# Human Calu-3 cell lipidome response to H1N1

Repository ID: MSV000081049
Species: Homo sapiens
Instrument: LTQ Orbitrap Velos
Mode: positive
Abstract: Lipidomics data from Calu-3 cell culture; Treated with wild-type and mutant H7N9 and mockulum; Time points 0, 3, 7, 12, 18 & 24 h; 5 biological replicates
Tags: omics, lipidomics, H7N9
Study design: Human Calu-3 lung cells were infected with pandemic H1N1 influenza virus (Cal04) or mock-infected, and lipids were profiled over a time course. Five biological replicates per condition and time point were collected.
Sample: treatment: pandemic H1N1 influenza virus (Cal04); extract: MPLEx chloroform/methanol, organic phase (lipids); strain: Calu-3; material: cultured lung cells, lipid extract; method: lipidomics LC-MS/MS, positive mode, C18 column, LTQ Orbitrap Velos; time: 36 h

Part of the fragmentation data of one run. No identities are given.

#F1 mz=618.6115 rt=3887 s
252.266:20
264.266:100
278.281:4
282.276:21

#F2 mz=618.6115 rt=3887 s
252.230:6
264.255:75
278.328:4
282.264:7
354.369:6
588.665:18
600.675:100

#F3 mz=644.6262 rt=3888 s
252.266:13
264.265:100
266.281:5
278.281:42
282.276:19
296.291:8
626.616:3

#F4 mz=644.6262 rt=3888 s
264.197:44
278.197:17
282.225:4
614.633:14
626.638:100

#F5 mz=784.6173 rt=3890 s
184.164:44
289.334:64
295.262:37
375.348:21
415.256:13
453.225:21
500.989:18
594.546:25
666.578:15
690.448:15
696.676:25
771.971:100
782.322:39

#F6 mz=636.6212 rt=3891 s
309.350:13
366.333:4
369.344:4
426.440:4
574.638:7
578.445:8
581.405:28
589.118:5
600.550:4
618.683:100
619.565:32
627.986:8

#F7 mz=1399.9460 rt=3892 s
679.416:29
737.020:27
797.422:26
823.530:46
824.491:41
838.414:40
850.735:28
851.820:31
864.102:34
879.448:26
1234.662:38
1335.537:28
1356.143:27
1364.787:27
1367.938:70
1381.157:39
1382.347:100
1390.577:51

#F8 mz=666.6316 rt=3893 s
311.281:100
356.367:3
648.839:19

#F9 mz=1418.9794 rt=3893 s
522.468:40
548.491:29
717.646:36
826.371:100
843.443:54
853.746:31
854.534:42
872.892:37
879.544:24
897.571:30
898.701:39
1017.814:24
1079.912:39
1086.318:25
1094.322:25
1358.955:39
1399.966:49
1401.384:84

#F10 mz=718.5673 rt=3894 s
184.028:100
478.462:6
577.748:4
699.782:7
700.822:11

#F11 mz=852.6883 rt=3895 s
184.031:100
502.403:4
669.680:6
711.612:64
792.635:9
793.681:95
794.774:4
809.782:7
834.870:4

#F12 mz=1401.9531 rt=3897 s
518.542:36
575.651:34
796.674:35
811.495:39
813.097:41
839.885:33
881.926:51
902.756:37
1042.006:48
1079.793:56
1218.837:38
1302.089:52
1310.172:72
1339.671:69
1341.261:55
1369.963:50
1383.143:37
1384.143:100

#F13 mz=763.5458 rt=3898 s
163.195:9
184.082:99
269.142:12
341.030:15
427.468:11
469.392:12
511.554:12
512.395:9
552.555:9
585.114:12
594.338:18
617.805:89
632.423:11
639.747:100
640.588:8
665.553:31
744.755:22
745.919:12

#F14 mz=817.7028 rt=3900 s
184.039:100
185.020:10
185.927:5
799.865:17

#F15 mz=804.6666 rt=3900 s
184.027:100
185.077:30
186.034:11

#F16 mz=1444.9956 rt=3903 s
547.387:28
573.595:29
575.762:41
822.694:31
826.349:56
843.494:89
844.559:57
851.616:76
852.584:82
853.495:55
854.559:49
869.540:31
870.516:36
871.544:100
872.514:97
879.561:58
897.549:58
898.634:31

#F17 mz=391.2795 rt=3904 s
89.066:4
122.881:4
132.127:3
147.187:4
162.097:4
163.191:5
175.064:8
195.119:15
294.308:100
305.279:4
317.342:20
349.946:4
363.137:15
373.447:17
374.191:7

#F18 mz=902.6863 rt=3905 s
184.081:21
464.514:5
490.548:4
492.447:5
520.505:12
521.466:3
522.537:4
546.666:4
719.688:8
841.455:3
842.731:24
843.728:100
883.916:6
884.685:13

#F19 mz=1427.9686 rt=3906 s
603.624:51
713.367:36
825.747:94
832.357:32
850.475:32
851.437:47
878.465:46
910.769:32
1110.706:41
1281.882:29
1352.224:48
1357.011:39
1366.483:36
1367.195:70
1409.130:29
1410.175:100
1411.788:30
1420.995:32

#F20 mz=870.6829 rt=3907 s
184.020:100
339.409:4
491.361:5
492.524:6
569.562:5
587.624:11
588.603:10
615.511:4
616.407:11
618.583:6
620.866:7
636.574:11
729.861:14
732.196:7
785.492:4
812.691:9
840.653:16
852.560:7

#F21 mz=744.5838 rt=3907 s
184.014:100
363.051:15
431.383:16
491.494:12
502.722:40
513.273:13
540.415:15
573.854:13
600.872:19
646.879:34
681.877:15
683.747:46
684.492:38
685.228:36
715.371:31
725.865:52
726.891:21
727.727:18

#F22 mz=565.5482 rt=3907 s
95.084:74
97.100:35
109.100:43
111.115:12
123.115:26
137.132:9
151.148:5
239.232:9
257.244:6
267.266:7
281.292:16
282.275:100
297.275:17
298.344:11
299.303:9
309.322:12
310.306:88
327.332:5

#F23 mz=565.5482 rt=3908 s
156.175:33
179.131:27
183.046:29
235.274:37
238.066:30
248.734:38
253.236:86
298.220:16
299.874:19
339.354:38
491.467:46
503.365:38
508.538:100
509.299:31
526.081:21
547.719:57
553.715:21
563.332:65

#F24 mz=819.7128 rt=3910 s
183.965:100
184.952:27
185.939:10
634.695:4
760.607:5
801.739:18

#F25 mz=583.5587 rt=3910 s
221.913:57
380.303:39
385.715:29
401.015:77
416.933:45
457.022:28
469.432:53
481.667:76
492.373:35
493.702:25
513.682:85
523.362:86
526.248:72
542.303:82
553.207:63
566.406:100
569.693:100
575.383:82

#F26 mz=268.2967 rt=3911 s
69.097:9
98.056:10
111.012:8
139.056:12
165.151:9
185.886:7
196.200:17
212.140:6
224.263:9
226.164:8
233.297:14
250.237:100
258.840:7

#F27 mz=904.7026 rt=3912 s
184.045:100
464.674:12
492.386:17
520.388:20
546.427:9
592.541:20
594.169:12
617.476:13
619.671:20
634.559:8
721.621:10
737.027:8
763.703:8
844.610:15
845.766:39
886.037:19
886.818:27
887.774:9

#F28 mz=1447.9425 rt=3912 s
95.084:6
121.100:3
135.115:4
176.990:3
256.955:11
263.233:3
265.249:3
274.966:100
573.480:27
575.495:18
599.495:15
601.511:28

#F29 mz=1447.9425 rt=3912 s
573.506:33
575.499:19
599.536:21
601.517:39
829.537:4
847.477:96
848.662:4
849.494:50
855.475:4
857.514:5
873.462:56
875.468:100
876.279:3

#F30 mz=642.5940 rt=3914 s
292.348:13
297.249:8
298.219:5
313.373:11
315.301:3
341.279:75
369.358:21
371.388:4
396.659:5
582.542:4
584.654:4
607.613:100
608.267:4
624.515:23
625.563:43
626.408:3

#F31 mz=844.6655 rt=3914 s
183.999:100
296.215:6
353.282:4
376.349:27
448.221:4
502.521:10
588.521:4
590.938:5
593.310:7
606.469:9
616.701:5
659.885:8
721.622:9
785.748:17
787.926:6
801.756:7
821.915:7
827.265:5

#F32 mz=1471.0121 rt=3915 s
573.624:18
574.581:15
851.462:35
852.525:21
853.527:40
854.432:14
869.519:68
870.570:34
871.432:45
872.560:19
877.509:20
878.743:12
879.585:55
880.580:32
895.491:49
896.549:30
897.539:100
898.615:41

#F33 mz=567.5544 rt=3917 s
127.172:15
141.111:20
142.058:15
155.142:17
170.110:12
183.087:24
240.151:27
254.294:32
255.316:17
258.213:16
291.358:36
292.310:86
297.308:30
298.279:17
299.221:27
309.166:29
310.354:100
311.260:35

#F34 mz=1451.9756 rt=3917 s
574.740:26
575.586:38
576.784:27
601.540:17
602.550:27
845.601:16
848.564:54
849.540:90
850.549:37
851.494:79
874.665:14
875.797:45
876.547:100
877.648:67
878.697:37
879.561:24
1030.439:13
1407.745:14

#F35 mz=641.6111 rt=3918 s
169.020:22
187.922:9
197.200:9
203.162:33
217.165:27
225.125:16
297.301:100
299.303:34
315.246:21
325.366:14
337.221:14
371.368:26
374.833:22
434.513:7
470.750:7
582.529:10
623.688:17
624.531:30

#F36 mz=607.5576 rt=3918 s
95.085:100
96.088:20
97.100:37
98.104:8
109.100:60
110.103:15
111.116:15
123.115:31
124.119:7
137.131:10
151.146:3

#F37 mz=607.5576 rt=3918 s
137.056:14
138.111:4
151.107:9
153.169:4
165.125:5
179.175:6
193.188:4
239.201:6
240.205:6
249.232:21
250.211:16
267.227:100
268.214:72
324.314:7
326.276:7
342.374:6
552.317:20
590.661:9

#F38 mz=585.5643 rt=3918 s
219.004:20
233.142:20
305.335:75
323.026:36
327.145:53
359.291:17
460.471:32
515.664:51
523.884:30
533.514:85
539.290:100
547.628:16
548.667:36
567.415:85

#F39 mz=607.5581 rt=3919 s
95.084:37
97.100:18
109.100:26
111.116:11
123.115:17
125.131:3
137.131:8
151.146:3
165.162:2
179.177:1
193.192:1
239.234:1
249.254:4
267.265:13
607.557:100

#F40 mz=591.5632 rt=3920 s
95.084:33
97.100:100
107.084:4
109.100:25
111.116:52
121.100:9
123.115:14
125.131:14
135.115:9
137.130:4
149.130:7
151.146:4
239.234:6
293.280:8
297.275:5
335.327:5
351.322:5
591.563:37

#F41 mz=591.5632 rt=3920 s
137.141:8
149.152:7
151.164:6
155.195:7
163.175:7
177.193:8
191.169:7
219.229:6
225.271:11
247.260:7
263.325:7
281.241:26
297.347:6
307.346:7
309.352:12
317.338:55
335.305:100
351.357:14

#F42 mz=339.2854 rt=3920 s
93.069:4
95.084:14
97.064:2
97.100:12
107.084:5
109.100:11
111.116:5
121.100:12
123.115:4
125.094:2
135.115:13
139.110:2
149.131:7
153.125:2
163.146:3
247.239:5
265.249:7
339.285:100

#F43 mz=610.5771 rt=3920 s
95.084:59
96.088:14
97.100:64
98.103:23
109.100:39
110.103:19
111.116:35
123.115:18
221.081:34
239.235:19
240.235:12
281.049:15
283.259:41
285.005:29
299.060:13
313.268:21
314.273:21
355.066:100

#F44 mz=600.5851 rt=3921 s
91.053:14
93.069:35
94.072:10
95.084:100
96.088:18
97.100:14
105.069:16
107.084:24
109.100:45
119.084:18
121.100:28
123.115:25
133.100:17
135.115:18
137.131:9
147.115:9
161.130:9
250.250:44

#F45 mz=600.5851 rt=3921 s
135.029:25
146.954:13
149.054:15
245.116:35
247.299:11
250.156:30
263.249:81
264.208:34
265.229:91
301.318:21
319.302:100
320.313:39
321.304:25
509.709:11
526.702:35
527.524:30
545.590:22
600.585:79

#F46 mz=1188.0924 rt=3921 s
556.115:24
585.271:23
603.526:22
639.387:23
789.598:46
887.210:47
888.922:23
899.417:28
912.080:74
915.533:23
917.368:35
969.996:27
1029.647:31
1060.452:82
1101.138:32
1142.176:26
1159.824:23
1170.163:100

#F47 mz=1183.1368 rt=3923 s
388.901:25
518.380:59
605.676:43
612.705:28
634.636:26
703.491:28
901.321:51
904.676:39
1042.760:45
1079.873:27
1123.019:83
1125.118:35
1130.799:40
1147.611:23
1150.508:31
1151.164:29
1153.078:52
1165.265:100

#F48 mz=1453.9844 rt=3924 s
578.398:39
601.669:79
602.560:55
603.683:49
747.749:76
848.660:41
851.449:78
878.418:57
879.647:94
892.093:37
953.806:78
1126.952:47
1173.860:39
1253.455:34
1386.632:85
1394.153:67
1435.260:36
1436.168:100

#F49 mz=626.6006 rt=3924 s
150.035:4
160.006:3
176.157:3
215.196:5
226.195:4
250.183:4
268.195:3
276.211:6
278.286:5
370.252:9
528.358:3
540.937:4
566.368:5
567.635:5
608.710:62
609.758:7
617.462:3
626.610:100

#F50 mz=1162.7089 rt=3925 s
451.036:17
531.198:17
547.297:17
639.465:21
671.525:33
737.921:17
859.839:34
945.980:19
976.907:18
979.108:19
1064.104:19
1102.158:14
1103.753:65
1104.789:44
1120.077:22
1122.616:40
1133.164:27
1145.982:100

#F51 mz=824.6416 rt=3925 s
146.980:22
184.071:91
619.595:29
641.577:16
765.568:100
824.646:40

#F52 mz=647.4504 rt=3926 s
347.198:7
385.265:12
441.353:100
591.467:34

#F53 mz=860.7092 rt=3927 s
183.910:58
428.257:19
440.214:18
492.529:20
496.375:21
527.628:16
535.248:18
547.430:13
604.613:14
676.646:21
773.678:23
779.637:12
801.559:40
804.364:48
817.687:100
842.814:42
844.193:35
852.260:21

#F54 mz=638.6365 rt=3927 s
266.281:19
284.291:37
302.302:8
354.369:17
602.615:7
620.626:100

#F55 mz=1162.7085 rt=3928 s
389.958:48
466.295:34
532.120:28
533.431:36
536.307:58
565.755:49
602.499:27
613.630:27
713.898:26
742.434:27
787.894:29
880.945:27
944.977:39
948.809:42
963.103:60
1018.794:34
1126.936:60
1145.024:100

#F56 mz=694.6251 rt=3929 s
184.060:28
309.195:9
310.347:7
311.307:29
313.258:10
328.298:15
339.323:45
341.248:15
395.383:30
423.446:6
426.479:9
488.496:7
646.748:7
658.828:35
659.673:72
662.509:9
676.654:100
677.686:79

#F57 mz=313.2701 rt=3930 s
95.084:21
97.100:6
103.074:4
109.100:12
111.116:2
117.090:1
123.115:7
125.132:1
137.131:2
151.146:1
165.162:1
201.182:1
239.233:4
257.244:16
313.270:100

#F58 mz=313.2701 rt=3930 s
95.084:24
109.113:15
111.109:7
117.039:3
123.150:19
125.144:7
137.171:15
165.155:7
221.200:8
239.247:91
257.298:100
295.335:6

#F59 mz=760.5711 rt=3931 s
183.978:100
367.117:4
442.531:6
537.739:3
565.150:6
741.740:5
742.557:4

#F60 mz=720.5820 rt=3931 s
183.997:100
579.471:7
580.498:4
593.410:13
594.385:10
702.752:6
720.589:3

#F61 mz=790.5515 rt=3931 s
184.052:79
184.976:22
267.306:21
340.661:23
389.703:21
451.542:21
461.410:47
463.221:35
506.523:30
518.740:28
605.637:31
662.643:24
666.733:32
731.592:100
761.653:28
773.649:44
775.652:29
788.876:56

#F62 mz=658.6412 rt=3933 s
252.265:12
264.265:100
280.296:5
282.275:20
292.296:43
310.306:9

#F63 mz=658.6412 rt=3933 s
264.215:41
282.238:4
292.243:19
628.658:15
640.627:100
641.359:3

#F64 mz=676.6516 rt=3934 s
364.346:15
602.919:4
604.529:3
616.478:4
618.835:4
658.637:100
659.464:12

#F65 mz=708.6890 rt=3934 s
411.346:50
423.379:20
439.451:55
465.531:30
521.316:27
547.509:31
563.612:30
581.427:29
582.358:75
585.537:41
650.745:29
653.375:29
663.911:22
690.834:100
691.713:65
692.709:53
693.359:32
700.868:20

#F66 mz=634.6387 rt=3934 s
95.085:3
97.100:5
252.266:7
253.269:9
254.272:3
264.266:56
265.269:77
266.272:26
268.297:100
282.276:11
283.279:15
284.282:6
286.307:24
349.342:4
366.369:9
616.631:73
634.640:27

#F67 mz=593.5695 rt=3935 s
269.291:20
341.243:26
350.778:24
385.305:26
386.282:57
387.360:81
441.386:44
442.349:46
443.411:78
453.232:15
467.312:24
476.276:15
536.300:26
537.495:100
558.723:14
565.564:15
575.541:19
577.326:16

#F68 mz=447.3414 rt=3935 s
131.997:3
149.021:100
167.032:4
204.851:3
349.362:8
447.337:4

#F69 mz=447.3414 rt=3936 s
141.100:44
351.242:36
428.978:100

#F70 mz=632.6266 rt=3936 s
252.266:13
253.269:9
264.265:100
265.269:74
282.276:22
283.279:14
615.619:3

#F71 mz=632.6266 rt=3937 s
264.201:51
265.222:35
282.209:6
368.450:3
369.436:5
603.678:15
615.620:100

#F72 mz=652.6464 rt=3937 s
133.084:3
266.281:18
284.291:35
297.276:4
302.302:7
311.294:3
368.385:16
616.632:7
634.640:100

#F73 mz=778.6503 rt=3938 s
183.975:100
184.965:27
185.991:12
392.334:3
593.666:4
654.689:52
735.621:4
760.583:6

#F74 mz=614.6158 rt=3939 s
264.260:100
